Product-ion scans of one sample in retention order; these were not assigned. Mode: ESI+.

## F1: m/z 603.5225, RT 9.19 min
```
129.987: 16%
259.161: 13%
260.132: 11%
260.180: 11%
265.961: 29%
299.164: 11%
319.188: 29%
320.189: 11%
346.273: 10%
347.218: 100%
348.226: 25%
601.246: 14%
601.497: 19%
601.544: 20%
```

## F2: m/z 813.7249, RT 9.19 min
```
225.075: 43%
226.951: 100%
236.995: 41%
249.147: 61%
265.962: 80%
338.103: 42%
402.297: 41%
421.221: 41%
500.289: 59%
527.290: 54%
531.343: 64%
542.744: 41%
727.508: 46%
810.587: 68%
```

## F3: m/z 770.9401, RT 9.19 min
```
158.961: 18%
226.952: 100%
362.923: 39%
401.940: 14%
405.318: 12%
430.916: 35%
498.900: 12%
660.992: 13%
767.558: 12%
767.637: 17%
768.553: 30%
768.601: 19%
769.027: 13%
769.203: 13%
```

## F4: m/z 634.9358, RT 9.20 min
```
158.962: 54%
226.953: 100%
265.964: 14%
294.941: 25%
353.208: 12%
362.930: 26%
365.135: 14%
376.257: 12%
430.947: 15%
509.785: 13%
597.253: 19%
609.093: 13%
632.499: 16%
633.109: 12%
```

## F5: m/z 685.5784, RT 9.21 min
```
158.965: 10%
226.953: 8%
258.103: 6%
362.926: 7%
401.230: 100%
402.234: 35%
403.249: 14%
427.284: 7%
429.257: 8%
431.294: 6%
488.326: 6%
534.420: 7%
682.564: 8%
683.479: 9%
```

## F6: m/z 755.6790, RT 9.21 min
```
158.963: 43%
174.059: 38%
226.953: 100%
365.146: 77%
401.947: 40%
430.916: 40%
471.274: 55%
591.394: 36%
615.495: 43%
690.413: 37%
711.378: 37%
735.395: 43%
753.548: 82%
753.991: 37%
```

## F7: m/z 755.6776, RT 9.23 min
```
129.986: 61%
158.964: 90%
226.950: 100%
265.969: 36%
273.069: 36%
337.096: 40%
337.697: 46%
473.287: 36%
711.383: 40%
718.074: 37%
727.505: 43%
751.543: 43%
752.577: 38%
753.593: 70%
```

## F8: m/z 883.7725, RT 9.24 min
```
111.044: 38%
200.949: 51%
226.953: 100%
240.137: 38%
257.087: 36%
265.969: 49%
275.101: 37%
301.215: 36%
307.190: 37%
310.906: 41%
435.237: 36%
485.302: 45%
597.417: 41%
630.419: 43%
```

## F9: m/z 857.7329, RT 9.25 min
```
226.950: 100%
309.138: 40%
362.930: 45%
444.993: 38%
447.899: 44%
560.467: 33%
670.458: 46%
827.085: 34%
854.606: 52%
854.641: 52%
855.608: 88%
855.655: 80%
856.091: 31%
856.131: 31%
```

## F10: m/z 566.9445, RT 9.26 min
```
51.971: 11%
123.895: 13%
158.963: 59%
159.968: 9%
195.193: 10%
226.952: 100%
251.125: 9%
288.222: 10%
362.927: 18%
429.290: 9%
430.914: 10%
503.839: 9%
564.411: 12%
565.428: 11%
```

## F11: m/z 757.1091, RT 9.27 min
```
265.961: 26%
321.289: 17%
469.935: 17%
727.512: 19%
728.012: 20%
736.532: 24%
739.000: 18%
753.497: 18%
753.545: 20%
754.061: 19%
754.581: 18%
755.036: 18%
755.526: 44%
755.597: 100%
```

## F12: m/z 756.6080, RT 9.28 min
```
226.953: 53%
265.963: 44%
353.058: 69%
409.283: 45%
443.916: 40%
608.391: 40%
700.160: 42%
726.041: 66%
727.526: 56%
740.672: 45%
752.529: 46%
753.537: 50%
753.574: 46%
754.527: 100%
```

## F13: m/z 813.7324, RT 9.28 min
```
129.985: 44%
226.952: 100%
265.960: 41%
429.254: 29%
501.281: 22%
529.326: 27%
531.317: 25%
616.620: 23%
666.792: 22%
676.941: 21%
781.581: 22%
792.557: 25%
811.578: 73%
811.658: 30%
```

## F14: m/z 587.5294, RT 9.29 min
```
130.003: 90%
142.952: 100%
213.114: 81%
217.004: 72%
275.165: 76%
303.192: 88%
303.334: 79%
317.204: 88%
401.958: 71%
418.245: 84%
455.419: 72%
487.328: 76%
585.417: 71%
585.942: 79%
```

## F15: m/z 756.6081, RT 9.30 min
```
158.966: 80%
197.975: 40%
226.952: 100%
265.966: 34%
294.940: 36%
362.933: 32%
557.013: 34%
593.891: 30%
712.394: 33%
728.001: 30%
732.835: 39%
742.746: 41%
752.560: 37%
754.866: 34%
```

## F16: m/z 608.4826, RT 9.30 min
```
136.006: 53%
158.972: 100%
203.069: 85%
227.957: 60%
231.078: 54%
255.121: 55%
265.968: 84%
267.154: 96%
327.194: 58%
492.910: 53%
516.329: 53%
580.390: 52%
586.100: 52%
589.406: 78%
```

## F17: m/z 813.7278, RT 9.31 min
```
97.012: 50%
106.863: 47%
158.962: 79%
197.975: 58%
226.954: 100%
265.964: 78%
362.942: 48%
426.321: 50%
457.369: 50%
528.295: 50%
529.328: 54%
689.509: 57%
811.088: 66%
811.579: 75%
```

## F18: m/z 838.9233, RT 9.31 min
```
226.952: 76%
265.968: 26%
362.927: 59%
430.916: 100%
498.892: 24%
499.910: 18%
500.951: 18%
566.892: 41%
682.618: 20%
702.881: 27%
757.538: 24%
758.546: 17%
835.583: 17%
836.083: 21%
```

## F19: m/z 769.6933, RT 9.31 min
```
158.962: 100%
226.950: 84%
293.881: 18%
304.065: 18%
304.981: 18%
327.226: 19%
362.924: 41%
430.914: 23%
485.285: 18%
511.332: 20%
660.603: 17%
765.604: 22%
766.610: 24%
767.596: 38%
```

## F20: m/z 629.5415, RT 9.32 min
```
158.962: 9%
226.949: 9%
228.140: 6%
317.171: 100%
317.848: 6%
318.175: 30%
318.241: 7%
347.225: 8%
373.230: 7%
375.251: 8%
418.250: 6%
626.524: 9%
627.468: 6%
627.974: 9%
```

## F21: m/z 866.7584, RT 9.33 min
```
129.990: 29%
184.889: 28%
194.038: 24%
226.952: 100%
265.964: 25%
421.297: 25%
500.317: 35%
592.834: 26%
613.414: 54%
615.412: 30%
831.123: 23%
832.589: 23%
847.232: 23%
863.696: 34%
```

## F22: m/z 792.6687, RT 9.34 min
```
226.955: 37%
265.964: 30%
362.926: 25%
594.875: 15%
710.351: 16%
747.674: 16%
756.535: 91%
757.029: 100%
757.531: 28%
758.038: 19%
758.529: 16%
789.563: 29%
790.063: 21%
790.575: 16%
```

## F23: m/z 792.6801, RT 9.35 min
```
211.905: 15%
252.879: 20%
265.965: 30%
301.207: 17%
655.049: 15%
754.307: 15%
756.535: 100%
757.035: 82%
757.536: 52%
758.012: 18%
768.165: 15%
774.251: 14%
788.552: 17%
789.581: 32%
```

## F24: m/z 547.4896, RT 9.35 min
```
107.083: 14%
175.036: 11%
176.858: 13%
217.106: 13%
217.127: 13%
234.083: 12%
263.162: 100%
264.166: 14%
285.098: 13%
392.092: 12%
545.262: 13%
545.337: 17%
545.395: 13%
545.461: 12%
```

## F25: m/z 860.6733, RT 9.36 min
```
158.967: 23%
173.152: 13%
217.857: 14%
265.964: 16%
268.961: 15%
547.349: 16%
792.595: 100%
793.602: 71%
794.599: 23%
814.591: 17%
841.894: 13%
857.665: 50%
858.671: 25%
859.149: 15%
```

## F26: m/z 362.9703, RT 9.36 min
```
129.988: 28%
131.049: 32%
158.963: 96%
163.074: 29%
221.118: 29%
226.950: 100%
227.210: 31%
233.113: 27%
243.109: 36%
244.097: 28%
271.911: 27%
344.890: 30%
361.198: 27%
361.232: 81%
```

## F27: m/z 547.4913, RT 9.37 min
```
126.031: 10%
129.988: 16%
260.163: 9%
263.160: 100%
264.164: 40%
264.266: 10%
265.166: 11%
291.224: 11%
298.353: 10%
316.368: 12%
461.404: 11%
481.284: 15%
485.683: 12%
545.408: 8%
```

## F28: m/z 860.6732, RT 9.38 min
```
158.962: 7%
226.951: 21%
389.266: 7%
516.351: 8%
531.388: 8%
546.335: 6%
573.298: 12%
703.494: 6%
792.599: 100%
793.601: 44%
794.605: 14%
857.558: 10%
857.672: 36%
858.678: 18%
```

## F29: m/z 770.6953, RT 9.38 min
```
158.962: 50%
226.952: 64%
250.254: 22%
262.253: 100%
264.260: 33%
280.259: 27%
362.927: 31%
430.909: 23%
485.293: 29%
513.308: 20%
515.329: 23%
572.532: 24%
767.552: 19%
768.548: 18%
```

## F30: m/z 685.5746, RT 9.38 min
```
90.977: 12%
125.091: 10%
226.950: 17%
292.171: 9%
401.228: 100%
401.698: 9%
402.234: 34%
402.329: 9%
443.337: 10%
501.391: 11%
613.482: 9%
681.565: 10%
682.480: 14%
683.506: 9%
```

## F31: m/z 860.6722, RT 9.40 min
```
226.952: 18%
245.083: 7%
265.959: 13%
284.917: 7%
423.852: 7%
603.348: 13%
792.596: 100%
793.598: 32%
794.601: 22%
814.588: 7%
831.092: 7%
857.599: 10%
857.672: 39%
858.677: 28%
```

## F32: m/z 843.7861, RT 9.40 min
```
158.970: 24%
226.954: 24%
265.960: 22%
362.932: 14%
401.942: 15%
433.343: 100%
434.345: 28%
435.350: 15%
757.017: 19%
840.662: 28%
841.120: 17%
841.664: 23%
841.704: 14%
841.916: 19%
```

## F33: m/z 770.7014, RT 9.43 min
```
158.963: 9%
166.028: 9%
226.951: 100%
227.951: 11%
262.251: 15%
265.959: 14%
362.925: 37%
365.132: 9%
430.914: 28%
498.905: 11%
566.892: 12%
572.543: 9%
767.497: 12%
767.543: 11%
```

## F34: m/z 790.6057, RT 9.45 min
```
158.966: 15%
226.949: 23%
227.947: 12%
311.926: 12%
401.944: 9%
430.922: 12%
756.529: 100%
757.030: 58%
757.529: 44%
758.024: 17%
787.569: 9%
788.092: 9%
788.576: 21%
789.076: 16%
```

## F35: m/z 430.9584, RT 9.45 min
```
158.964: 100%
182.985: 12%
197.966: 10%
226.954: 73%
227.000: 11%
283.263: 11%
312.295: 13%
362.184: 11%
363.184: 12%
365.134: 10%
365.218: 14%
366.131: 10%
375.246: 11%
416.462: 12%
```

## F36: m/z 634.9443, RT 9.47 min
```
55.965: 14%
85.073: 17%
158.964: 36%
169.982: 16%
226.951: 100%
227.024: 15%
227.958: 20%
228.976: 16%
308.223: 15%
311.306: 14%
323.153: 15%
372.015: 17%
560.562: 14%
632.487: 18%
```

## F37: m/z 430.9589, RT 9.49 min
```
90.982: 11%
91.897: 12%
94.975: 12%
120.991: 11%
132.995: 11%
158.974: 66%
173.014: 14%
204.220: 13%
226.966: 100%
239.047: 12%
259.145: 10%
295.039: 13%
302.235: 11%
316.119: 10%
```

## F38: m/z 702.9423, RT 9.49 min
```
158.975: 24%
226.966: 100%
227.967: 8%
265.981: 10%
294.962: 13%
362.950: 48%
363.295: 9%
363.949: 12%
365.156: 18%
430.942: 47%
498.937: 12%
566.929: 9%
668.007: 11%
699.571: 10%
```

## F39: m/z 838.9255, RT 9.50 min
```
158.973: 24%
226.967: 100%
227.968: 19%
294.956: 16%
362.951: 77%
363.003: 23%
363.951: 19%
430.942: 64%
431.946: 19%
500.937: 28%
566.930: 44%
634.912: 18%
835.651: 19%
836.669: 21%
```

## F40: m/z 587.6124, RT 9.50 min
```
142.987: 75%
158.973: 83%
181.978: 81%
228.154: 74%
230.947: 75%
267.005: 87%
321.114: 89%
386.162: 77%
443.341: 77%
455.342: 74%
517.461: 75%
544.336: 100%
558.574: 77%
585.480: 96%
```

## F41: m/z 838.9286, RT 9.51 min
```
87.874: 7%
129.997: 8%
135.886: 7%
158.975: 24%
176.198: 6%
226.965: 100%
229.032: 7%
265.974: 7%
362.948: 31%
430.939: 23%
432.942: 9%
498.926: 8%
835.674: 8%
836.115: 9%
```

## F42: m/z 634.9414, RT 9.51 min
```
90.979: 11%
122.858: 11%
129.996: 23%
158.974: 100%
226.963: 82%
227.968: 12%
265.997: 11%
294.958: 11%
302.999: 14%
330.810: 12%
362.940: 11%
365.154: 15%
430.940: 32%
633.296: 14%
```

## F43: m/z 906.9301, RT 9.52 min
```
158.975: 22%
226.965: 100%
294.957: 34%
362.950: 55%
430.942: 87%
469.953: 21%
498.929: 43%
566.926: 35%
634.916: 42%
702.908: 27%
872.668: 21%
872.681: 19%
873.173: 26%
873.675: 27%
```

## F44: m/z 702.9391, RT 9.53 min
```
90.978: 6%
140.950: 6%
158.965: 43%
225.167: 6%
226.953: 100%
291.916: 6%
294.952: 6%
362.921: 12%
446.281: 6%
466.067: 6%
498.889: 6%
644.787: 6%
648.109: 6%
700.443: 6%
```

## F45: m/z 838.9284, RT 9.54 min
```
158.963: 32%
226.951: 100%
293.018: 6%
294.936: 12%
362.923: 31%
363.925: 8%
430.917: 30%
431.908: 6%
449.226: 6%
566.896: 9%
669.396: 6%
702.868: 6%
772.562: 6%
781.860: 6%
```

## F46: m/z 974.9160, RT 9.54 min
```
158.965: 24%
226.952: 100%
227.955: 8%
265.961: 15%
294.941: 10%
362.925: 25%
401.802: 8%
430.910: 40%
431.917: 8%
498.902: 23%
566.884: 7%
702.861: 7%
971.016: 8%
971.695: 8%
```

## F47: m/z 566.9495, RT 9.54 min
```
90.996: 11%
158.170: 14%
158.964: 56%
166.826: 14%
182.968: 10%
223.996: 12%
226.952: 100%
227.958: 32%
282.279: 24%
291.244: 12%
299.308: 11%
300.944: 13%
301.075: 11%
563.483: 12%
```

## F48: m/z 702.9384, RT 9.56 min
```
158.963: 30%
226.951: 100%
228.963: 5%
265.964: 5%
294.939: 16%
333.954: 6%
362.927: 31%
363.930: 6%
364.933: 5%
430.914: 41%
431.919: 8%
498.898: 8%
566.895: 5%
635.461: 6%
```

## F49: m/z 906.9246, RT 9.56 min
```
90.979: 13%
158.964: 35%
226.952: 100%
227.956: 11%
265.958: 10%
286.986: 11%
362.926: 60%
430.912: 35%
498.895: 10%
872.607: 10%
873.124: 12%
873.615: 10%
903.656: 9%
904.652: 10%
```

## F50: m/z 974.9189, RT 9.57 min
```
158.965: 44%
226.952: 100%
227.951: 6%
228.950: 6%
294.937: 10%
362.928: 22%
363.927: 6%
422.878: 7%
430.915: 21%
498.901: 12%
568.892: 8%
667.351: 6%
911.484: 6%
971.734: 6%
```

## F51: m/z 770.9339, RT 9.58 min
```
158.980: 48%
226.975: 100%
227.976: 5%
262.287: 5%
265.987: 4%
294.969: 6%
362.964: 24%
430.962: 5%
498.953: 7%
768.460: 4%
```

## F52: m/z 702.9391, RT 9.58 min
```
90.988: 10%
105.012: 4%
158.893: 5%
158.981: 67%
200.979: 6%
226.975: 100%
227.979: 4%
228.978: 5%
362.964: 20%
365.205: 5%
430.958: 5%
431.957: 5%
635.527: 5%
669.524: 5%
```

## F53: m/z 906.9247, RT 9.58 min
```
158.982: 35%
226.976: 100%
227.023: 9%
228.970: 6%
287.022: 21%
291.217: 5%
294.964: 11%
295.967: 8%
362.962: 36%
430.960: 42%
498.955: 14%
566.938: 10%
627.446: 5%
702.936: 7%
```

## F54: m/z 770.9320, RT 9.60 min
```
158.990: 56%
226.988: 100%
228.991: 4%
294.990: 4%
362.988: 31%
363.985: 5%
430.984: 14%
```

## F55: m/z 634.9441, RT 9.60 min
```
90.990: 9%
96.064: 5%
103.014: 5%
148.164: 4%
158.991: 62%
159.993: 5%
226.989: 100%
227.028: 7%
227.996: 8%
362.986: 16%
363.998: 4%
430.985: 7%
433.399: 5%
458.370: 5%
```

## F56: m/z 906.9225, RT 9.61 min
```
158.989: 30%
226.989: 100%
227.992: 8%
228.992: 4%
294.986: 6%
362.985: 25%
430.982: 14%
498.974: 6%
566.981: 5%
```

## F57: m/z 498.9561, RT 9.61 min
```
62.974: 7%
90.992: 13%
133.001: 7%
158.954: 9%
158.990: 100%
159.995: 8%
184.916: 7%
226.989: 77%
227.993: 7%
228.986: 7%
231.971: 7%
298.971: 7%
333.227: 8%
338.164: 8%
```

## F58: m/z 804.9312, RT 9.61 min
```
158.989: 34%
218.956: 10%
226.988: 100%
266.005: 15%
294.996: 15%
362.987: 63%
402.004: 11%
430.987: 58%
498.985: 21%
566.982: 33%
634.986: 17%
702.982: 19%
770.971: 14%
801.704: 9%
```

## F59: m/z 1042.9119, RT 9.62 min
```
158.989: 25%
226.989: 99%
362.985: 50%
430.983: 100%
431.978: 13%
498.983: 47%
566.978: 37%
634.984: 28%
702.976: 30%
770.976: 60%
771.981: 10%
838.975: 18%
906.967: 29%
974.969: 16%
```

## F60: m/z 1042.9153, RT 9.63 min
```
158.974: 20%
226.965: 100%
294.958: 20%
362.947: 88%
430.939: 96%
431.943: 19%
498.930: 68%
566.921: 66%
634.911: 40%
702.903: 38%
770.895: 49%
838.888: 21%
906.874: 22%
940.888: 17%
```

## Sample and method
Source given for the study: LapTop
Acquired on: maXis
Study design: 47 runs from 96-well plate positions, measured on a maXis instrument.
Title: LapTop v2
